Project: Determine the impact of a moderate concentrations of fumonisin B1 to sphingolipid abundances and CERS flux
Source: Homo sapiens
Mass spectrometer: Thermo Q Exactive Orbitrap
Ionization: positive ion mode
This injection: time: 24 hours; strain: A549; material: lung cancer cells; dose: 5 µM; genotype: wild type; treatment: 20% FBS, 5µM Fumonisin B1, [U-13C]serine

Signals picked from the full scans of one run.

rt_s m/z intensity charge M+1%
342 223.112 2.9e5 1 15
342 310.201 2.5e5 1 18
343 365.278 7.9e5 1 19
343 748.542 7.2e5 1 12
343 376.233 4.9e5 1 18
343 405.301 4.8e5 2 42
343 241.178 3.7e5 - -
343 240.232 3.3e5 1 17
343 365.290 2.9e5 1 16
343 431.298 1.6e5 1 21
343 309.206 8.7e5 1 18
343 321.240 5.4e5 1 19
343 281.248 3.5e5 1 21
343 383.288 2.6e5 2 40
343 249.182 2.2e5 - -
343 378.249 1.9e5 - -
343 253.216 1.4e5 - -
344 299.258 4.4e5 1 21
344 387.272 3.1e5 1 19
344 263.237 1.8e5 - -
344 341.305 1.6e5 - -
345 294.207 3.5e5 1 17
346 704.516 1.1e6 1 33
346 311.126 2.1e5 - -
347 660.490 1.4e6 1 33
347 322.201 1.6e5 1 25
348 339.294 2.2e5 - -
348 255.232 2.0e5 - -
349 283.121 2.7e5 - -
349 338.074 1.8e5 - -
349 332.120 1.4e6 1 5
349 338.290 1.3e6 - -
349 337.075 1.2e6 1 5
349 315.093 7.7e5 1 6
349 321.264 7.4e5 1 18
349 224.063 5.1e5 - -
349 298.082 4.8e5 1 7
349 299.062 3.6e5 - -
349 353.049 2.1e5 1 20
350 271.169 7.0e5 1 19
350 286.293 2.9e5 - -
350 343.246 2.4e5 - -
350 333.119 2.3e5 - -
350 367.284 2.2e5 1 24
350 225.043 2.0e5 - -
351 348.238 1.6e5 - -
351 339.217 5.1e5 1 19
352 285.290 1.7e6 - -
352 304.300 1.1e6 1 19
352 321.150 7.3e5 1 19
352 277.237 5.3e5 1 15
352 343.132 4.2e5 1 16
353 294.264 4.6e5 1 14
353 279.196 2.6e5 1 16
353 299.219 1.7e5 - -
353 313.237 2.7e5 1 21
355 290.269 1.8e5 - -
357 331.188 6.8e5 1 16
357 291.196 6.6e5 1 19
357 277.180 5.1e5 1 16
357 221.117 4.7e5 1 13
357 253.144 4.6e5 1 15
357 313.274 2.8e5 1 20
357 305.175 2.4e5 1 21
357 309.279 1.5e5 1 24
357 299.162 4.2e5 1 20
357 267.232 2.1e5 - -
357 358.295 1.7e5 - -
358 355.284 7.4e5 1 20
358 372.311 5.0e5 1 20
358 445.314 1.8e5 - -
359 377.266 2.0e5 1 27
359 328.216 1.5e5 - -
360 329.154 9.4e5 1 23
360 369.300 4.4e5 1 23
360 718.532 1.5e5 1 42
360 391.282 1.4e5 - -
362 401.288 3.6e5 1 15
362 323.222 1.8e5 1 20
362 383.315 1.6e5 - -
362 379.306 2.7e5 - -
365 269.248 1.1e6 1 17
365 352.306 1.8e6 1 18
365 335.279 8.4e5 - -
365 416.268 2.6e5 1 16
365 504.320 1.8e5 1 20
365 321.240 1.8e5 1 18
365 336.311 1.8e5 - -
365 630.479 1.8e5 - -
366 460.294 2.8e5 1 22
367 357.262 3.7e5 - -
367 283.263 2.1e5 1 19
367 327.175 1.5e5 1 32
367 288.253 5.2e5 1 17
367 586.453 2.4e5 1 26
367 336.283 1.5e5 - -
368 299.258 4.5e5 1 19
369 308.280 7.5e5 1 17
369 291.253 7.2e5 1 16
369 337.274 2.5e5 1 21
369 313.235 2.1e5 1 14
370 357.147 5.1e5 - -
371 335.165 1.5e6 1 17
371 271.227 2.1e5 1 17
372 249.185 3.8e5 1 17
372 542.427 2.3e5 1 29
372 236.113 1.8e5 - -
372 327.253 1.6e5 1 20
372 259.191 1.6e5 - -
373 247.227 3.2e5 1 14
373 442.353 2.1e5 - -
374 230.248 6.3e5 1 15
374 251.143 1.7e5 1 21
375 498.401 2.7e5 1 28
376 325.159 3.2e5 1 27
376 421.233 2.9e5 1 18
376 313.144 2.6e5 1 17
376 576.411 1.5e5 1 25
377 564.320 7.0e5 1 22
377 546.309 4.4e5 1 29
377 586.302 2.2e5 1 35
378 289.154 4.9e5 - -
378 361.222 3.0e5 1 20
378 454.374 2.8e5 1 20
378 298.347 1.6e5 1 21
378 378.249 1.5e5 - -
378 511.281 2.8e5 1 26
379 390.170 3.1e5 1 26
379 532.385 1.8e5 1 35
379 407.197 1.6e5 1 28
379 301.141 4.7e5 1 16
379 397.238 1.9e5 1 28
380 374.290 2.7e5 1 20
380 343.133 2.5e5 1 27
380 410.348 2.4e5 - -
381 273.185 1.8e5 1 19
382 321.279 1.4e5 1 19
383 339.290 9.7e5 1 22
383 356.316 3.1e5 1 22
383 488.359 1.9e5 1 30
383 304.290 1.6e5 1 18
384 476.304 1.2e6 1 23
384 458.293 4.8e5 1 26
384 498.286 3.6e5 1 24
384 353.152 8.5e5 1 28
384 313.159 6.5e5 1 23
385 295.148 5.9e5 1 23
385 348.196 1.5e5 1 25
385 369.126 1.5e5 1 25
386 393.309 4.8e5 1 22
387 444.332 2.8e5 1 23
387 341.269 2.7e5 1 20
387 366.322 1.8e5 - -
387 630.479 1.6e5 1 39
387 358.295 1.5e5 - -
387 297.083 1.4e6 1 7
387 223.064 7.4e5 1 6
387 411.094 3.9e5 1 20
387 299.201 3.3e5 1 19
387 268.264 2.2e5 1 18
388 371.102 5.4e5 - -
388 298.082 2.6e5 - -
388 406.139 4.0e5 1 24
388 299.062 1.9e5 - -
389 308.280 3.9e5 1 13
389 291.253 3.4e5 1 18
389 261.185 5.3e5 1 17
389 346.221 2.9e5 1 20
389 586.453 2.5e5 1 28
391 349.181 1.5e6 1 17
391 345.185 9.1e5 1 26
391 371.163 5.1e5 1 17
391 400.306 3.1e5 1 20
391 341.306 6.9e5 1 23
391 323.295 4.9e5 1 20
391 363.287 4.6e5 1 21
391 401.269 2.7e5 1 24
391 315.196 2.5e5 1 20
393 542.427 4.0e5 1 22
393 468.309 3.3e5 1 19
393 355.321 2.3e5 - -
393 332.331 9.1e5 1 25
394 264.254 2.1e5 - -
394 269.209 2.1e5 - -
394 247.227 8.5e5 1 14
395 678.479 1.4e5 1 40
395 500.278 3.1e5 1 25
395 356.280 3.0e5 1 19
396 498.401 5.5e5 1 24
397 732.548 1.7e5 1 37
398 634.454 1.7e5 1 34
399 356.247 1.8e5 1 20
400 454.375 5.9e5 1 24
400 312.254 2.4e5 1 17
400 688.522 2.3e5 1 35
401 329.317 7.4e5 1 17
401 313.322 3.2e5 1 19
402 590.427 1.6e5 1 33
403 329.211 4.9e5 1 16
403 500.278 6.0e5 1 26
